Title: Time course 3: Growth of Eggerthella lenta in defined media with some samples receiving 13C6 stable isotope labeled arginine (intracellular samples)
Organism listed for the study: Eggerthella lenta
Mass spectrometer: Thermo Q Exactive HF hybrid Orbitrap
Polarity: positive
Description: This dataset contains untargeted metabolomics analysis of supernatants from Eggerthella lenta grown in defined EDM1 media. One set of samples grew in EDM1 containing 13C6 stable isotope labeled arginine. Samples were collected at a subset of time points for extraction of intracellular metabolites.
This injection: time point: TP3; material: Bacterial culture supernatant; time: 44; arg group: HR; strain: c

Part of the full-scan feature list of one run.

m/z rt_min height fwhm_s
320.2070 5.28 3.4e5 3
214.1190 5.28 1.2e5 18
74.0853 5.28 6.0e4 12
196.1525 5.29 7.7e4 4
94.0653 5.29 5.4e4 27
694.4223 5.29 5.1e4 11
120.1036 5.30 1.8e5 53
198.1599 5.30 6.9e4 41
214.1441 5.31 2.0e5 4
148.0970 5.31 1.9e5 5
214.9716 5.31 1.3e5 9
99.0138 5.31 1.3e5 5
78.0422 5.31 4.7e4 12
214.0319 5.32 3.1e5 5
130.0864 5.32 3.1e5 8
143.0817 5.32 2.1e5 121
196.1178 5.32 6.6e4 10
223.0544 5.32 4.7e4 16
214.1361 5.32 4.2e4 5
214.1502 5.33 2.5e5 6
130.0500 5.33 9.0e4 72
74.0997 5.33 6.8e4 5
215.1088 5.33 5.6e4 7
91.0417 5.33 4.0e4 9
214.0637 5.34 1.0e5 10
584.3566 5.34 5.8e4 11
209.0923 5.34 5.5e4 31
181.1335 5.34 4.6e4 11
60.0446 5.37 6.7e5 2
214.1462 5.37 2.9e5 9
198.1739 5.37 4.9e4 5
302.1965 5.38 1.6e5 4
99.0137 5.38 8.5e4 2
214.1221 5.38 7.9e4 5
258.1704 5.39 3.1e5 3
214.0306 5.39 2.7e5 8
214.1313 5.39 5.7e4 6
213.9743 5.39 5.1e4 37
306.9016 5.39 4.5e4 4
115.0867 5.40 4.2e5 72
117.1023 5.40 9.9e4 53
141.1024 5.40 4.8e4 26
230.2476 5.40 4.0e4 4
131.1181 5.41 3.2e5 83
143.9592 5.41 2.5e5 10
213.2130 5.41 1.3e5 9
293.1910 5.41 1.0e5 5
197.1680 5.41 8.5e4 21
196.1871 5.41 6.4e4 21
585.3752 5.41 5.7e4 2
208.1699 5.41 4.0e4 19
127.0728 5.42 4.4e5 4
85.1323 5.43 9.6e4 5
198.1958 5.43 7.9e4 28
289.1581 5.43 7.6e4 10
182.9759 5.44 1.0e5 8
72.0809 5.46 6.7e5 18
214.1260 5.46 6.1e4 6
100.0775 5.46 5.0e4 10
438.3793 5.46 4.6e4 5
213.8687 5.46 4.1e4 9
182.9762 5.47 8.4e4 15
143.1180 5.47 7.2e4 44
134.0813 5.47 4.5e4 4
121.0647 5.48 3.0e5 4
76.0758 5.48 2.3e5 5
214.1338 5.48 4.7e4 5
228.1050 5.50 1.3e5 8
158.0240 5.50 1.2e5 8
251.1501 5.50 5.0e4 2
60.0576 5.51 1.2e5 24
91.0544 5.51 7.1e4 6
293.1910 5.52 1.1e5 4
110.0602 5.52 9.6e4 6
103.0543 5.52 6.5e4 4
306.1914 5.53 1.5e5 4
196.1560 5.53 8.8e4 12
214.2108 5.54 4.8e4 11
214.0671 5.55 2.2e5 8
214.1224 5.55 1.1e5 13
214.0589 5.55 1.1e5 3
219.0481 5.55 6.3e4 74
158.0348 5.55 4.8e4 34
228.2320 5.55 4.8e4 44
143.9592 5.56 2.4e5 5
148.0428 5.56 1.1e5 26
196.1836 5.56 8.4e4 13
437.7965 5.56 4.6e4 21
196.1523 5.57 5.6e4 2
214.2043 5.57 5.1e4 31
239.1494 5.57 4.7e4 13
141.9689 5.57 4.2e4 15
100.9568 5.57 3.9e4 17
77.0390 5.58 6.6e5 17
214.1279 5.58 8.9e4 7
214.0535 5.58 5.5e4 12
434.7808 5.59 1.4e5 3
392.2467 5.59 9.9e4 18
210.1242 5.59 6.4e4 2
84.0445 5.59 5.4e4 16
154.1228 5.59 4.3e4 9
146.1177 5.60 6.5e5 3
214.0638 5.60 1.3e5 8
74.0714 5.60 1.0e5 3
117.1104 5.60 4.5e4 37
76.0781 5.61 1.2e5 3
72.0809 5.62 6.5e5 4
100.0776 5.62 4.3e4 7
143.9593 5.63 2.2e5 27
215.1050 5.63 1.1e5 16
196.1555 5.63 8.9e4 14
462.1469 5.63 4.6e4 44
371.3159 5.63 4.5e4 51
78.0422 5.63 4.5e4 10
234.9563 5.63 4.2e4 5
193.9298 5.63 4.1e4 29
60.0576 5.64 1.5e5 6
197.1679 5.64 9.6e4 31
272.1429 5.64 5.1e4 4
129.0659 5.64 4.5e4 65
227.2197 5.64 4.4e4 4
154.9670 5.64 4.3e4 20
199.1808 5.65 6.5e5 5
60.0446 5.65 6.3e5 15
112.0870 5.65 3.5e5 2
95.9735 5.65 1.3e5 8
116.1004 5.65 1.2e5 4
196.1498 5.65 4.8e4 7
153.1249 5.65 4.5e4 7
136.1114 5.66 2.8e5 4
127.1230 5.66 1.5e5 5
137.1186 5.66 6.1e4 4
70.0653 5.68 5.9e5 10
198.1769 5.68 2.7e5 55
256.1006 5.68 8.7e4 5
84.0809 5.69 1.4e5 46
214.0602 5.69 7.9e4 8
139.9989 5.69 4.5e4 11
135.1047 5.69 4.1e4 4
214.3114 5.69 4.0e4 10
77.0390 5.70 6.2e5 19
104.1071 5.70 3.4e5 4
214.1122 5.70 2.0e5 2
196.1194 5.70 6.7e4 22
214.0496 5.70 6.2e4 14
285.2018 5.71 3.3e5 3
214.0705 5.71 3.2e5 4
214.1188 5.71 7.2e4 13
141.9674 5.71 6.6e4 7
209.0922 5.71 4.5e4 27
404.8164 5.71 4.4e4 24
196.1530 5.72 7.1e4 7
182.9943 5.72 6.3e4 9
198.1957 5.73 7.4e4 18
214.0454 5.73 5.2e4 9
223.1500 5.74 1.9e5 4
112.0506 5.74 6.7e4 4
241.2040 5.75 4.8e5 4
73.0762 5.75 3.0e5 14
72.0809 5.76 6.6e5 7
267.1743 5.76 1.4e5 4
141.9651 5.76 8.7e4 11
213.9680 5.76 4.0e4 12
88.0758 5.77 2.9e5 4
214.1511 5.77 1.6e5 13
266.1533 5.77 1.1e5 3
182.9952 5.77 7.1e4 7
196.1209 5.77 6.4e4 18
322.0407 5.77 5.0e4 4
214.2095 5.78 4.0e4 11
214.1121 5.79 1.7e5 5
200.0744 5.79 5.1e4 24
72.0809 5.80 6.9e5 2
152.0475 5.80 1.0e5 47
384.5825 5.80 4.8e4 6
227.2196 5.80 4.1e4 9
74.0602 5.81 3.8e5 5
196.1804 5.81 2.1e5 61
152.0706 5.81 6.2e4 4
214.0395 5.81 5.7e4 12
214.0297 5.82 2.5e5 4
60.0640 5.83 3.9e5 27
73.0762 5.83 3.0e5 7
117.1040 5.83 8.4e4 5
343.2121 5.83 5.2e4 36
214.9777 5.84 6.5e4 8
111.0918 5.86 2.4e5 43
402.2339 5.86 9.0e4 5
446.2598 5.86 7.5e4 4
214.1294 5.86 5.3e4 6
358.2075 5.87 1.2e5 6
60.0576 5.87 1.1e5 6
235.1190 5.88 6.9e5 4
158.0195 5.89 5.0e4 5
214.1225 5.90 9.5e4 6
214.1360 5.90 5.1e4 9
74.0943 5.91 1.6e5 17
292.1756 5.91 1.2e5 3
231.1029 5.91 6.0e4 10
186.1130 5.91 4.8e4 4
215.1031 5.92 1.3e5 47
324.1842 5.92 4.7e4 41
239.1494 5.92 4.5e4 16
158.1654 5.93 1.0e5 61
150.0585 5.93 9.7e4 66
154.0977 5.93 5.0e4 4
297.1548 5.93 5.0e4 7
214.0332 5.94 3.2e5 26
214.0674 5.94 2.7e5 10
214.1444 5.94 2.6e5 8
314.1811 5.94 2.6e5 5
140.9960 5.94 1.3e5 20
196.1177 5.94 6.0e4 14
196.1506 5.94 5.9e4 12
313.1435 5.94 5.7e4 128
215.1123 5.94 4.4e4 8
223.0544 5.94 4.4e4 52
89.0710 5.94 4.0e4 36
200.1642 5.94 3.9e4 58
72.0809 5.95 6.6e5 9
88.0758 5.95 3.2e5 38
95.9735 5.95 1.0e5 19
197.1681 5.95 9.2e4 20
154.1087 5.95 8.1e4 3
214.1292 5.95 6.1e4 4
294.1735 5.95 5.0e4 26
195.9936 5.95 4.2e4 15
110.0602 5.95 4.1e4 6
60.0446 5.96 4.3e5 7
214.1505 5.96 1.8e5 4
196.1560 5.96 9.8e4 16
258.1271 5.96 7.4e4 38
172.1195 5.96 5.7e4 3
159.0267 5.98 4.6e4 69
159.1494 5.99 1.1e5 6
231.1302 5.99 6.0e4 8
226.0904 5.99 8.6e4 4
214.9777 5.99 7.5e4 4
214.0704 6.01 2.9e5 9
214.2113 6.01 4.1e4 5
98.5121 6.04 2.5e5 10
214.9720 6.04 1.4e5 7
213.2126 6.04 1.3e5 7
273.2074 6.04 7.6e4 3
100.9323 6.04 5.8e4 20
154.1228 6.04 4.2e4 8
213.9741 6.04 4.1e4 11
72.0809 6.05 6.8e5 9
214.1476 6.05 3.3e5 40
254.2233 6.05 6.3e4 31
99.0554 6.05 4.3e4 24
101.0711 6.05 3.9e4 20
214.0294 6.06 2.3e5 10
214.1258 6.06 8.9e4 9
265.1774 6.06 8.0e4 38
132.1132 6.06 5.8e4 3
214.1305 6.06 5.3e4 12
562.3430 6.06 4.5e4 7
100.0778 6.06 4.2e4 5
224.1283 6.07 4.9e5 4
90.0914 6.08 1.6e5 7
240.2068 6.08 5.6e4 42
234.9562 6.08 4.7e4 5
141.9523 6.08 4.4e4 9
235.1187 6.09 1.6e5 4
214.1190 6.09 9.2e4 33
214.0409 6.09 4.6e4 6
195.1235 6.09 4.0e4 4
213.2075 6.11 7.2e4 12
78.0423 6.11 5.0e4 9
362.7594 6.12 1.7e5 4
214.0359 6.12 1.6e5 8
97.0397 6.12 4.2e4 24
74.0856 6.12 4.0e4 4
242.1761 6.13 7.2e4 3
606.3697 6.13 4.3e4 4
194.1387 6.13 4.1e4 50
198.1769 6.14 2.5e5 13
336.5682 6.14 7.0e4 3
384.7724 6.15 5.2e5 5
256.8508 6.15 1.7e5 3
196.1197 6.15 6.7e4 11
504.3489 6.15 5.0e4 3
72.0809 6.16 6.3e5 4
70.0653 6.16 3.7e5 26
214.1494 6.16 2.5e5 9
196.1615 6.16 2.2e5 31
351.2438 6.17 2.7e5 4
196.1600 6.17 2.1e5 73
526.3617 6.17 1.5e5 4
102.0848 6.17 8.7e4 3
221.1701 6.18 5.0e5 5
214.1420 6.18 1.3e5 7
314.8501 6.18 9.3e4 28
197.1674 6.18 8.3e4 3
119.0921 6.18 7.6e4 3
214.0332 6.19 2.8e5 12
445.6363 6.19 9.3e4 6
214.0523 6.19 7.8e4 9
200.0745 6.19 4.3e4 12
214.1261 6.20 8.5e4 10
196.1529 6.20 6.1e4 17
233.1220 6.20 5.7e4 71
100.0774 6.20 4.0e4 11
334.7298 6.21 5.4e4 6
72.0809 6.22 5.3e5 2
199.1574 6.22 1.3e5 2
485.3586 6.22 9.8e4 4
351.1952 6.22 4.3e4 3
334.4792 6.22 4.3e4 7
170.0927 6.22 4.0e4 6
214.0431 6.23 7.5e4 4
244.1561 6.23 6.6e4 3
77.0390 6.24 6.3e5 6
60.0639 6.24 3.1e5 5
198.1961 6.24 7.9e4 37
214.2041 6.24 5.6e4 19
214.0297 6.25 2.8e5 11
207.1128 6.25 8.8e4 4
197.1679 6.25 8.0e4 15
214.0405 6.25 7.0e4 15
214.1351 6.25 5.0e4 28
215.1087 6.25 4.9e4 9
286.2142 6.26 1.7e5 3
214.1465 6.28 3.1e5 24
200.0742 6.28 5.5e4 15
230.1405 6.28 5.0e4 9
213.9756 6.28 4.8e4 21
102.1278 6.29 4.5e5 15
60.0640 6.29 2.7e5 6
88.0951 6.29 1.5e5 20
197.1678 6.29 9.5e4 32
214.0565 6.29 7.9e4 9
277.8604 6.29 5.5e4 56
214.2041 6.29 4.6e4 4
208.1699 6.29 4.4e4 6
72.0809 6.30 6.1e5 6
261.1271 6.31 2.4e5 5
355.8767 6.32 6.0e4 81
241.2280 6.32 4.9e4 63
73.0762 6.33 3.5e5 26
92.0370 6.33 3.1e5 20
77.0374 6.33 8.0e4 13
214.0704 6.36 3.4e5 9
159.0267 6.36 5.6e4 3
214.1292 6.36 5.5e4 8
218.1393 6.36 5.4e4 3
289.8902 6.36 4.2e4 4
77.0389 6.38 6.8e5 10
97.9689 6.38 5.5e5 12
128.1184 6.38 4.3e5 97
90.0551 6.38 3.5e5 15
60.0446 6.38 3.4e5 5
270.1551 6.38 3.2e5 4
253.1282 6.38 2.4e5 5
106.0864 6.38 2.2e5 16
173.1285 6.38 1.8e5 4
136.0971 6.38 1.5e5 6
298.1864 6.38 1.2e5 5
231.1030 6.38 6.0e4 28
226.1922 6.38 5.4e4 22
64.0159 6.38 5.1e4 22
87.0941 6.38 4.7e4 8
73.0762 6.39 3.6e5 7
86.0602 6.39 2.0e5 8
195.1232 6.39 6.7e4 30
196.1523 6.39 6.6e4 6
214.2114 6.39 4.8e4 28
200.0749 6.39 4.2e4 4
214.1123 6.40 1.8e5 6
214.0485 6.40 7.2e4 16
152.0568 6.40 7.1e4 4
60.0640 6.40 1.9e5 7
198.1769 6.41 2.2e5 23
197.1685 6.41 6.3e4 8
158.0348 6.41 4.7e4 43
214.1086 6.44 2.7e5 3
196.1218 6.44 4.5e4 7
102.1278 6.46 3.8e5 6
170.0272 6.46 7.5e4 17
78.0422 6.46 6.0e4 8
628.3841 6.46 4.5e4 8
254.2270 6.47 4.6e5 3
145.1337 6.48 3.8e5 4
60.0446 6.48 2.4e5 4
180.1019 6.50 2.1e5 3
193.9299 6.50 4.3e4 51
158.0213 6.50 3.9e4 4
267.2138 6.52 1.2e5 3
60.0446 6.53 2.4e5 5
60.0559 6.53 2.3e5 7
214.1190 6.53 9.6e4 7
102.1278 6.55 3.6e5 6
146.1177 6.55 2.5e5 5
196.1836 6.55 7.4e4 14
198.1739 6.55 4.9e4 9
77.0389 6.56 6.3e5 7
101.1074 6.56 4.0e5 59
73.0761 6.56 3.4e5 8
214.0705 6.56 3.3e5 12
